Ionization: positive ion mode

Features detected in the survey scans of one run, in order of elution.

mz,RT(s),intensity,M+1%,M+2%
539.205,898,3.5e1,-,-
578.576,898,3.4e1,-,-
385.286,898,1.4e1,-,-
600.559,898,1.2e1,-,-
153.957,898,7.1e0,-,-
284.920,899,4.9e1,-,-
505.269,899,3.7e1,-,-
690.677,899,1.2e1,-,-
102.510,899,1.1e1,-,-
142.994,899,4.1e1,-,-
564.562,899,3.3e1,-,-
526.555,899,2.0e1,-,-
523.523,899,1.9e1,-,-
595.593,899,1.8e1,-,-
101.967,899,1.4e1,-,-
481.464,899,1.3e1,-,-
692.709,899,1.0e1,-,-
685.612,899,7.6e0,-,-
101.076,900,4.1e1,-,-
594.607,900,3.1e1,-,-
506.486,900,3.0e1,-,-
604.587,900,2.3e1,-,-
182.195,900,1.9e1,-,-
466.279,900,1.6e1,-,-
495.479,900,1.3e1,-,-
447.261,900,5.5e1,-,-
574.547,900,3.1e1,-,-
478.457,900,1.2e1,-,-
466.424,901,1.6e1,-,-
528.546,901,1.4e1,-,-
686.677,901,1.3e1,-,-
576.557,901,3.5e1,-,-
494.477,901,3.1e1,-,-
594.599,901,2.8e1,-,-
690.695,901,1.6e1,-,-
112.090,901,1.3e1,-,-
125.969,901,1.1e1,-,-
541.204,902,3.1e1,-,-
286.912,902,2.6e1,-,-
338.351,902,2.2e1,-,-
638.671,902,2.1e1,-,-
660.638,902,2.1e1,-,-
676.674,902,2.0e1,-,-
567.576,902,1.5e1,-,-
677.662,902,1.2e1,-,-
550.545,902,3.5e1,-,-
244.890,902,2.8e1,-,-
633.629,902,1.8e1,-,-
621.632,902,1.4e1,-,-
587.549,902,1.0e1,-,-
161.976,902,7.1e0,-,-
110.020,903,3.1e1,-,-
138.979,903,3.0e1,-,-
564.554,903,2.9e1,-,-
117.964,903,2.5e1,-,-
616.587,903,2.3e1,-,-
543.208,903,2.0e1,-,-
537.525,903,1.8e1,-,-
478.443,903,1.6e1,-,-
185.996,903,9.8e0,-,-
542.583,903,9.1e0,-,-
579.572,903,2.0e1,-,-
282.282,903,1.6e1,-,-
541.566,903,1.3e1,-,-
457.346,903,1.2e1,-,-
637.653,904,1.7e1,-,-
663.675,904,1.5e1,-,-
167.987,904,1.4e1,-,-
271.105,904,1.2e1,-,-
422.392,904,1.0e1,-,-
696.635,904,8.1e0,-,-
644.617,904,2.2e1,-,-
648.660,904,2.2e1,-,-
656.610,904,1.8e1,-,-
639.676,904,1.7e1,-,-
101.011,905,4.2e1,-,-
539.205,905,3.1e1,68,-
532.482,905,2.3e1,-,-
137.965,905,1.4e1,-,-
113.518,905,1.2e1,-,-
615.567,905,1.2e1,-,-
541.210,905,3.4e1,-,-
453.791,905,3.2e1,-,-
642.599,905,1.9e1,-,-
631.619,905,1.8e1,-,-
172.986,905,7.1e0,-,-
524.519,906,4.4e1,-,-
580.592,906,3.2e1,-,-
146.983,906,2.4e1,-,-
660.655,906,2.0e1,-,-
692.701,906,1.9e1,-,-
645.631,906,1.5e1,-,-
101.964,906,1.3e1,-,-
670.639,906,1.2e1,-,-
651.647,906,1.0e1,-,-
582.609,906,3.9e1,-,-
549.525,906,2.6e1,-,-
506.485,906,2.0e1,-,-
443.332,906,1.0e1,-,-
144.986,907,5.9e1,-,-
